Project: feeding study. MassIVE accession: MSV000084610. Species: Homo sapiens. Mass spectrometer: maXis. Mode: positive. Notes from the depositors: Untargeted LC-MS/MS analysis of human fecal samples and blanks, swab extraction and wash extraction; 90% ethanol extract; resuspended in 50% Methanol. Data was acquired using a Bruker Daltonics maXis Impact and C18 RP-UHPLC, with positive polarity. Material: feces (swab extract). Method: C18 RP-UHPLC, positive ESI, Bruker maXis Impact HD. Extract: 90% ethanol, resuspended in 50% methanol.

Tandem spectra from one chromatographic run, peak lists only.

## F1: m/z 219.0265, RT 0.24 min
(70.0656,24) (72.0808,32) (84.0445,35) (84.0802,86) (116.0703,49) (119.0355,63) (121.0499,48) (128.0702,22) (129.0034,29) (130.0862,20) (131.0159,22) (136.0600,118) (148.0615,1000) (149.0649,102) (160.0617,283) (162.0769,43) (185.0825,25) (186.0820,22) (187.0824,28) (202.1077,117)

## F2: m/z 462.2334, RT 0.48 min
(103.0553,43) (116.0692,29) (120.0805,1000) (121.0841,144) (129.1010,30) (131.0490,48) (143.0701,35) (149.0596,63) (166.0864,760) (167.0883,91) (173.1269,31) (185.0803,23) (215.1379,25) (217.1540,34) (219.1358,23) (283.1285,25)

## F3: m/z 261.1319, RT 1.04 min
(84.0450,86) (84.0807,89) (86.0949,72) (105.0694,46) (107.0466,33) (109.0651,71) (114.0576,43) (120.0823,44) (130.0534,42) (131.0670,42) (132.0779,34) (132.1034,51) (139.0749,37) (155.0634,36) (159.0871,33) (163.0383,32) (169.0864,114) (172.0748,37) (172.9878,34) (189.1049,33) (197.0477,33) (198.1117,36) (203.1043,39) (205.0854,47) (259.1200,78) (261.1297,1000)

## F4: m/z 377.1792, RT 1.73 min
(84.0825,41) (86.0973,53) (116.0704,38) (120.0829,94) (126.0551,37) (136.0766,108) (201.0767,49) (202.0639,38) (215.0773,34) (238.0406,44) (240.0973,39) (261.1398,59) (375.1637,39) (377.1776,1000)

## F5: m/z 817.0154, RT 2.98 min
(221.0182,81) (223.0145,32) (238.9834,100) (240.9834,58) (419.0039,1000) (420.0056,137) (421.0014,882) (422.0066,91) (422.9968,256)

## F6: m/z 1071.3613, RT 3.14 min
(109.0282,66) (111.0442,132) (127.0396,82) (129.0544,116) (145.0493,247) (147.0649,93) (148.0706,38) (153.0531,46) (163.0590,85) (171.0640,50) (181.0497,198) (189.0771,106) (199.0594,43) (217.0710,111) (235.0811,364) (236.0850,60) (237.0763,40) (241.0706,79) (255.0874,61) (259.0816,53) (277.0920,1000) (278.0947,166) (309.1174,177) (327.1255,53) (345.1165,63) (381.1375,62) (387.1290,33) (397.1379,35)

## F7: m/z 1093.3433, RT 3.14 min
(113.0605,35) (127.0375,48) (143.0700,63) (145.0485,34) (185.0774,38) (203.0911,99) (204.0841,42) (221.0992,40) (232.0980,28) (243.0293,49) (277.0948,72) (309.1117,34) (479.1193,31) (583.1879,58) (859.2660,38) (1021.3292,45) (1093.3438,1000)

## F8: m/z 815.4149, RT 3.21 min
(143.1170,81) (171.1127,217) (199.1074,151) (213.0856,50) (217.1186,1000) (218.1207,166) (231.0998,125) (254.1495,132) (272.1616,138) (318.1668,98) (328.1503,96) (383.1960,105) (384.1946,47) (397.2081,100) (401.2002,127) (411.1908,44) (415.2208,708) (416.2209,132) (417.2173,50) (429.2057,59) (544.2699,47) (571.3116,76) (581.2925,95) (597.2557,46) (599.3015,230) (627.2906,43) (645.3168,44) (815.4164,494)

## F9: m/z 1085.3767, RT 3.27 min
(109.0282,34) (111.0436,67) (127.0386,68) (129.0543,55) (143.0722,27) (145.0496,170) (147.0646,73) (157.0495,37) (159.0667,51) (163.0598,53) (169.0497,41) (181.0499,82) (185.0804,29) (189.0758,38) (199.0593,52) (203.0914,44) (217.0711,87) (221.0970,23) (235.0806,303) (236.0843,33) (237.0767,38) (255.0870,76) (273.0974,88) (291.1082,1000) (292.1122,146) (309.1185,94) (327.1135,37) (345.1194,52)

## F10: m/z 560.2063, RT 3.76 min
(86.0967,31) (89.0604,20) (120.0808,54) (126.0919,36) (185.1283,27) (199.1062,24) (215.1392,81) (216.1420,46) (229.1538,69) (230.1123,32) (385.0863,110) (386.0880,25) (403.0962,1000) (404.0983,196) (405.0934,63)

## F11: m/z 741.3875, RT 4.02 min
(741.3878,1000)

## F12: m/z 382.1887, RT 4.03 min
(87.0430,37) (89.0594,48) (99.0435,58) (111.0421,45) (126.0915,36) (133.0870,46) (162.0184,85) (168.1029,46) (180.1025,99) (183.1501,74) (189.0426,37) (194.0819,34) (209.0777,36) (211.0927,37) (225.0670,34) (233.0716,35) (237.1100,48) (238.1012,38) (251.0917,37) (277.0956,37) (303.1423,54) (331.1743,41) (337.0854,34) (347.1653,84) (375.2012,46) (379.1794,37) (379.6826,80) (382.1886,1000)

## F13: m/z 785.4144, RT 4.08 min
(133.0842,6) (785.4136,1000)

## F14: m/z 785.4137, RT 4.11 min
(86.0982,11) (89.0595,8) (133.0871,9) (136.0756,8) (180.1032,10) (284.1342,6) (305.1841,8) (357.1588,5) (369.1876,5) (451.1975,6) (459.2091,7) (785.4133,1000)

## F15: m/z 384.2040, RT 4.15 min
(57.9438,184) (84.0801,388) (86.0972,430) (87.0440,304) (89.0606,226) (120.0802,184) (123.0404,214) (124.0792,197) (126.0899,373) (133.0840,346) (137.0575,224) (162.0916,216) (163.1166,184) (170.0605,258) (174.0993,241) (180.1030,356) (182.0494,432) (183.1506,199) (197.0827,197) (198.1060,197) (230.1234,182) (243.1291,275) (248.0984,199) (260.1335,394) (266.1032,262) (275.1275,180) (339.0245,251) (384.2002,1000)

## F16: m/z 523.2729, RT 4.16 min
(89.0599,53) (111.0431,16) (133.0858,48) (155.0679,15) (173.0790,13) (180.1023,25) (199.0958,14) (199.1814,15) (207.0533,14) (217.1040,19) (233.0758,22) (251.0805,15) (261.1308,30) (277.0987,19) (305.1566,39) (311.1453,19) (349.1862,27) (393.2069,47) (412.3220,41) (437.2386,21) (498.2518,37) (498.7545,22) (510.2843,15) (520.2636,270) (520.7650,187) (521.2634,91) (521.7688,20) (523.2711,1000)

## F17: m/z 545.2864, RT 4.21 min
(89.0597,51) (111.0449,16) (133.0858,58) (155.0690,10) (173.0802,9) (177.1108,13) (180.1021,34) (189.0434,9) (217.1051,18) (233.0709,17) (243.1257,9) (261.1306,27) (277.0960,12) (287.1487,12) (305.1575,25) (349.1825,32) (393.2102,37) (394.2105,10) (437.2358,23) (481.2604,12) (520.2656,31) (520.7667,16) (521.2590,9) (542.2772,233) (542.7792,153) (543.2788,66) (543.7799,20) (545.2849,1000)

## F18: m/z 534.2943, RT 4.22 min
(89.0595,512) (111.0443,187) (120.0808,239) (133.0857,771) (136.0766,124) (155.0698,114) (173.0786,198) (180.1007,743) (181.1024,126) (182.0927,115) (217.1046,532) (239.1474,156) (243.1195,139) (261.1286,505) (305.1568,727) (306.1606,123) (349.1823,1000) (350.1872,152) (391.1887,199) (393.2079,861) (394.2100,115) (415.1913,147) (417.2004,123) (437.2339,767) (438.2406,144) (481.2570,435) (503.2435,194) (525.2889,196)

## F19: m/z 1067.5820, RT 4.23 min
(133.0847,5) (180.1007,11) (199.0966,5) (243.1200,9) (290.1603,6) (305.1891,14) (331.1751,8) (375.2076,8) (533.0981,5) (562.1789,5) (606.2640,5) (619.2702,5) (1067.5823,1000)

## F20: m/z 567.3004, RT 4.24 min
(89.0600,49) (99.0440,8) (111.0442,18) (133.0855,64) (137.0595,8) (155.0702,11) (173.0782,9) (177.1122,18) (180.1024,14) (217.1044,15) (233.0697,11) (243.1219,10) (261.1305,17) (277.0946,10) (287.1472,8) (305.1577,19) (349.1833,23) (375.1996,8) (393.2093,21) (437.2359,17) (542.2766,21) (542.7801,15) (543.2816,8) (564.2897,186) (564.7922,131) (565.2920,75) (565.7943,18) (567.2984,1000)

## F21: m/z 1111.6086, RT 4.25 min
(133.0870,8) (177.1107,9) (180.0995,6) (305.1853,6) (375.2001,5) (1091.6344,6) (1111.6068,1000)

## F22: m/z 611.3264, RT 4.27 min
(89.0595,21) (133.0857,25) (180.1022,28) (261.1318,15) (305.1566,22) (343.1662,81) (344.1724,103) (345.1805,113) (346.1841,30) (349.1839,19) (393.2104,28) (437.2348,26) (466.2350,17) (468.2494,11) (469.2542,17) (470.2643,100) (471.2701,32) (481.2623,15) (484.2429,11) (486.2599,86) (487.2622,27) (586.3025,12) (591.3149,22) (608.3159,139) (608.8168,90) (609.3240,109) (609.8206,17) (611.3261,1000)

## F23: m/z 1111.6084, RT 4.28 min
(89.0597,7) (133.0849,19) (141.0585,8) (155.0712,13) (173.0940,9) (180.1025,24) (187.1081,13) (279.1100,9) (299.1471,10) (305.1798,9) (306.1861,9) (478.1051,9) (479.2302,8) (608.3212,9) (656.2327,8) (929.3744,12) (1107.6497,10) (1109.4204,8) (1111.6066,1000)

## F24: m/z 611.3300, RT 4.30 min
(87.0438,16) (89.0600,54) (133.0856,90) (137.0591,13) (155.0700,17) (166.0872,25) (177.1129,26) (180.1013,34) (305.1566,15) (343.1655,28) (344.1715,41) (345.1813,255) (346.1839,68) (349.1823,19) (393.2117,24) (437.2366,19) (470.2646,334) (471.2696,99) (472.2701,20) (481.2607,17) (486.2597,226) (487.2633,73) (488.2667,13) (608.3162,129) (608.8195,72) (609.3227,83) (609.8166,16) (611.3293,1000)

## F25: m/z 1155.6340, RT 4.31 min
(89.0601,7) (155.0694,7) (178.1139,7) (180.1037,12) (228.1391,5) (305.1894,13) (357.1606,7) (376.2042,7) (428.2677,6) (533.1626,6) (633.3294,7) (1151.6790,8) (1152.6815,5) (1155.6346,1000)

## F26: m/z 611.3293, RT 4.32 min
(87.0442,9) (89.0596,47) (111.0442,12) (133.0863,50) (155.0702,10) (177.1121,18) (180.1014,12) (217.1045,12) (261.1310,12) (305.1580,13) (344.1725,8) (345.1812,42) (346.1833,9) (349.1842,15) (393.2103,19) (437.2352,17) (470.2653,45) (471.2691,15) (481.2635,10) (484.2447,10) (486.2611,32) (487.2639,10) (586.3038,15) (608.3157,175) (608.8179,107) (609.3193,69) (609.8190,18) (611.3249,1000)

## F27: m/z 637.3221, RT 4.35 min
(343.1656,358) (344.1729,1000) (345.1760,213) (346.1788,26) (468.2498,24) (469.2565,201) (470.2609,72) (512.2388,141) (513.2421,46) (633.8386,85) (634.3407,74) (634.8420,22) (637.3223,467)

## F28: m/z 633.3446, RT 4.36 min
(89.0596,32) (133.0855,46) (305.1576,15) (343.1656,272) (344.1731,750) (345.1766,83) (393.2098,18) (437.2365,20) (468.2488,18) (469.2568,146) (470.2614,25) (512.2387,107) (630.3295,157) (630.8302,97) (631.3320,53) (631.8338,16) (633.3376,1000)

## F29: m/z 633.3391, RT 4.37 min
(89.0597,35) (111.0447,9) (133.0857,45) (177.1125,12) (261.1306,14) (305.1563,14) (343.1653,182) (344.1732,463) (345.1775,53) (349.1822,19) (393.2092,18) (437.2355,22) (468.2498,11) (469.2579,75) (470.2595,14) (481.2614,19) (512.2386,53) (525.2891,9) (630.3292,156) (630.8315,98) (631.3312,50) (631.8354,14) (633.3376,1000)

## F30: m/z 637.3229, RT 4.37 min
(133.0862,29) (343.1654,346) (344.1733,1000) (345.1758,196) (346.1798,22) (468.2487,24) (469.2571,172) (470.2611,61) (512.2387,126) (513.2437,42) (633.3367,23) (633.8389,435) (634.3406,361) (634.8407,122) (635.3410,34) (637.3224,346)
